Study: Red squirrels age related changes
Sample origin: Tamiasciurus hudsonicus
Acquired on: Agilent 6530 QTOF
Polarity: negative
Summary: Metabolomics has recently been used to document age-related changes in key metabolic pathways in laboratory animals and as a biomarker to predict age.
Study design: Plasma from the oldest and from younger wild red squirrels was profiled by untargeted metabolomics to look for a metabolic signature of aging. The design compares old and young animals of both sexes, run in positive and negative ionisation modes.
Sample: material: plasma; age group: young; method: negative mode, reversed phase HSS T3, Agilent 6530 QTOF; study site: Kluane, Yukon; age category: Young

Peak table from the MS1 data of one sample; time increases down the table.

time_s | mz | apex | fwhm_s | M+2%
189 | 240.977 | 1.3e3 | 6 | -
189 | 173.994 | 4.4e3 | 7 | -
189 | 255.822 | 3.0e3 | 55 | -
189 | 207.836 | 1.9e3 | 55 | -
190 | 483.076 | 1.9e3 | 8 | -
192 | 149.024 | 1.8e3 | 11 | -
192 | 164.939 | 1.5e3 | 10 | -
194 | 216.979 | 1.3e3 | 6 | -
195 | 117.056 | 3.2e3 | 7 | -
195 | 180.972 | 1.5e3 | 59 | -
196 | 200.987 | 1.7e3 | 12 | -
196 | 164.935 | 1.4e3 | 6 | -
200 | 164.933 | 1.3e3 | 5 | -
202 | 276.068 | 2.8e3 | 8 | -
203 | 254.079 | 4.9e3 | 7 | 33
203 | 286.091 | 4.4e3 | 8 | -
203 | 437.214 | 1.3e3 | 4 | -
204 | 164.938 | 1.4e3 | 14 | -
206 | 176.038 | 3.7e3 | 8 | -
208 | 207.051 | 1.6e3 | 18 | -
209 | 194.046 | 1.6e3 | 7 | -
214 | 207.050 | 1.6e3 | 4 | -
214 | 253.030 | 1.3e3 | 4 | -
215 | 175.013 | 6.4e3 | 5 | -
215 | 241.920 | 1.7e3 | 4 | -
215 | 257.101 | 7.8e3 | 4 | -
215 | 119.043 | 3.2e3 | 5 | -
215 | 247.015 | 1.8e3 | 5 | -
216 | 343.067 | 3.7e3 | 5 | -
216 | 177.013 | 2.2e3 | 6 | -
216 | 297.117 | 1.9e3 | 4 | -
216 | 71.051 | 3.9e3 | 5 | -
216 | 483.080 | 3.8e3 | 5 | -
216 | 259.076 | 1.4e3 | 4 | -
216 | 153.034 | 1.3e3 | 3 | -
217 | 235.118 | 2.5e3 | 4 | -
217 | 213.041 | 2.0e3 | 6 | -
217 | 330.953 | 1.4e3 | 5 | -
217 | 328.957 | 1.4e3 | 6 | -
217 | 343.126 | 5.5e3 | 3 | -
217 | 345.123 | 2.6e3 | 5 | -
217 | 289.096 | 2.1e3 | 3 | -
217 | 551.186 | 1.5e3 | 3 | -
217 | 285.093 | 1.5e3 | 3 | -
218 | 549.193 | 1.5e3 | 4 | -
218 | 497.070 | 1.2e3 | 4 | -
219 | 489.109 | 2.6e3 | 8 | -
219 | 237.045 | 2.1e3 | 5 | -
219 | 249.088 | 2.2e3 | 7 | -
219 | 303.070 | 2.2e3 | 7 | -
219 | 225.062 | 1.3e3 | 34 | -
220 | 371.123 | 2.7e3 | 6 | 46
220 | 207.071 | 1.9e3 | 5 | -
220 | 499.132 | 1.7e3 | 8 | -
220 | 167.032 | 1.5e3 | 7 | -
220 | 221.093 | 1.4e3 | 6 | -
220 | 499.064 | 1.4e3 | 8 | 54
220 | 493.120 | 1.4e3 | 6 | -
220 | 323.026 | 1.3e3 | 5 | -
220 | 433.146 | 5.5e3 | 6 | 7
220 | 243.051 | 4.4e3 | 6 | -
220 | 299.072 | 4.3e3 | 9 | 48
220 | 870.259 | 2.8e3 | 6 | 73
220 | 491.118 | 2.5e3 | 7 | -
220 | 651.205 | 2.4e3 | 5 | 50
220 | 61.989 | 1.3e3 | 9 | -
220 | 328.069 | 1.3e3 | 4 | -
220 | 523.145 | 1.2e3 | 6 | 81
221 | 841.305 | 4.4e3 | 5 | 72
221 | 657.220 | 3.7e3 | 6 | 43
221 | 839.310 | 2.7e3 | 6 | -
221 | 116.052 | 2.5e3 | 5 | -
221 | 194.082 | 2.5e3 | 7 | -
221 | 868.264 | 2.2e3 | 5 | -
221 | 204.211 | 1.8e3 | 6 | -
221 | 189.076 | 1.8e3 | 6 | -
221 | 212.003 | 1.4e3 | 9 | -
221 | 665.182 | 1.4e3 | 4 | -
221 | 655.225 | 3.0e3 | 6 | -
221 | 649.209 | 1.9e3 | 6 | -
221 | 667.177 | 1.8e3 | 6 | 56
221 | 434.207 | 1.3e3 | 5 | -
222 | 487.113 | 2.2e3 | 7 | -
222 | 497.140 | 1.9e3 | 8 | -
222 | 702.146 | 1.7e3 | 7 | -
222 | 230.013 | 1.4e3 | 4 | -
222 | 383.144 | 1.3e3 | 6 | -
222 | 265.036 | 2.1e3 | 6 | -
222 | 323.021 | 1.7e3 | 4 | -
222 | 349.010 | 1.3e3 | 6 | -
223 | 322.006 | 7.4e3 | 5 | -
223 | 144.067 | 2.0e3 | 7 | -
223 | 328.953 | 1.3e3 | 7 | -
224 | 339.059 | 2.1e3 | 11 | -
224 | 333.041 | 2.1e3 | 10 | 84
224 | 288.060 | 1.3e3 | 9 | -
226 | 215.033 | 3.5e3 | 19 | -
227 | 375.180 | 2.2e3 | 6 | -
227 | 180.972 | 1.4e3 | 17 | -
228 | 207.052 | 1.5e3 | 5 | -
230 | 205.839 | 1.9e3 | 14 | -
231 | 190.928 | 1.6e3 | 15 | -
232 | 207.836 | 1.3e3 | 13 | -
234 | 164.932 | 1.3e3 | 15 | -
234 | 239.011 | 1.9e3 | 7 | -
235 | 249.038 | 3.9e3 | 7 | -
235 | 217.029 | 1.8e3 | 9 | -
235 | 383.120 | 1.2e3 | 9 | -
236 | 299.077 | 5.0e3 | 6 | -
236 | 400.163 | 3.6e3 | 3 | -
236 | 281.100 | 2.3e3 | 4 | -
237 | 473.193 | 1.9e3 | 3 | -
237 | 422.114 | 3.6e3 | 3 | -
237 | 264.110 | 3.5e3 | 4 | -
238 | 160.841 | 6.9e3 | 4 | -
238 | 162.839 | 6.5e3 | 4 | -
238 | 164.836 | 2.0e3 | 5 | -
238 | 504.174 | 1.7e3 | 4 | -
239 | 259.816 | 1.8e3 | 9 | -
239 | 375.032 | 3.9e3 | 13 | -
239 | 374.958 | 2.3e3 | 8 | -
240 | 197.808 | 1.9e3 | 12 | -
240 | 923.145 | 1.6e3 | 11 | -
241 | 410.929 | 2.2e3 | 10 | -
242 | 156.066 | 7.6e3 | 7 | -
242 | 411.924 | 7.4e3 | 11 | 20
243 | 345.018 | 2.3e3 | 14 | -
243 | 447.900 | 4.1e3 | 11 | 37
244 | 321.040 | 5.3e3 | 11 | 45
244 | 445.904 | 4.5e3 | 11 | -
244 | 405.011 | 1.7e3 | 12 | -
244 | 384.990 | 1.6e3 | 12 | -
244 | 651.072 | 1.6e3 | 12 | -
245 | 609.080 | 4.9e3 | 9 | 13
245 | 383.030 | 4.3e3 | 10 | -
245 | 331.104 | 3.7e3 | 7 | -
245 | 624.043 | 3.0e3 | 9 | -
245 | 109.030 | 2.9e3 | 9 | -
245 | 261.007 | 1.7e3 | 6 | -
246 | 615.095 | 4.3e3 | 10 | 16
246 | 113.021 | 3.8e3 | 6 | -
246 | 489.072 | 3.5e3 | 5 | -
246 | 917.129 | 1.8e3 | 9 | 21
246 | 895.147 | 1.6e3 | 4 | -
246 | 573.344 | 1.5e3 | 4 | -
246 | 175.024 | 4.4e3 | 10 | -
246 | 625.050 | 2.8e3 | 9 | 14
246 | 96.961 | 1.4e3 | 10 | -
247 | 369.014 | 3.7e3 | 12 | -
247 | 195.810 | 1.6e3 | 12 | -
247 | 343.021 | 5.9e3 | 13 | -
247 | 308.047 | 4.6e3 | 13 | -
248 | 257.819 | 5.0e3 | 4 | -
248 | 255.822 | 4.3e3 | 6 | -
248 | 365.004 | 1.5e3 | 14 | -
249 | 137.024 | 3.9e3 | 5 | -
251 | 156.066 | 1.9e3 | 6 | -
251 | 197.023 | 1.4e3 | 9 | -
253 | 164.932 | 1.3e3 | 11 | -
255 | 215.032 | 1.8e3 | 11 | -
257 | 247.028 | 3.0e3 | 7 | -
258 | 957.970 | 1.3e3 | 228 | -
259 | 258.991 | 3.2e3 | 9 | -
259 | 333.074 | 2.6e3 | 7 | 48
260 | 222.077 | 2.5e3 | 8 | -
260 | 205.839 | 1.7e3 | 17 | -
261 | 327.025 | 4.5e3 | 8 | 36
261 | 539.141 | 4.0e3 | 5 | -
261 | 175.023 | 2.1e3 | 10 | -
261 | 561.123 | 2.3e3 | 5 | -
261 | 405.042 | 1.8e3 | 8 | -
262 | 305.043 | 2.7e3 | 9 | -
264 | 158.082 | 2.7e3 | 8 | -
264 | 215.031 | 1.8e3 | 5 | -
264 | 275.079 | 1.6e3 | 4 | -
268 | 127.040 | 2.5e3 | 8 | -
268 | 256.931 | 1.3e3 | 4 | -
269 | 187.014 | 5.1e3 | 10 | -
269 | 281.101 | 5.0e3 | 7 | -
269 | 145.044 | 2.1e3 | 5 | -
269 | 275.094 | 1.6e3 | 4 | -
270 | 254.929 | 1.9e3 | 7 | -
270 | 131.062 | 2.3e3 | 5 | -
270 | 265.031 | 1.6e3 | 10 | -
271 | 189.011 | 2.1e3 | 9 | -
275 | 205.839 | 2.3e3 | 28 | -
275 | 207.836 | 1.8e3 | 46 | -
275 | 153.019 | 1.7e3 | 15 | -
276 | 278.015 | 1.9e3 | 6 | -
280 | 164.931 | 1.4e3 | 8 | -
281 | 300.018 | 3.3e3 | 12 | 9
281 | 215.032 | 1.7e3 | 15 | -
282 | 259.130 | 5.7e3 | 6 | -
283 | 131.071 | 2.3e3 | 5 | -
284 | 243.999 | 3.7e3 | 8 | -
284 | 163.039 | 1.3e3 | 13 | -
285 | 182.045 | 4.0e3 | 5 | -
286 | 138.056 | 6.6e3 | 5 | -
286 | 164.929 | 1.5e3 | 7 | -
287 | 109.066 | 1.8e3 | 7 | -
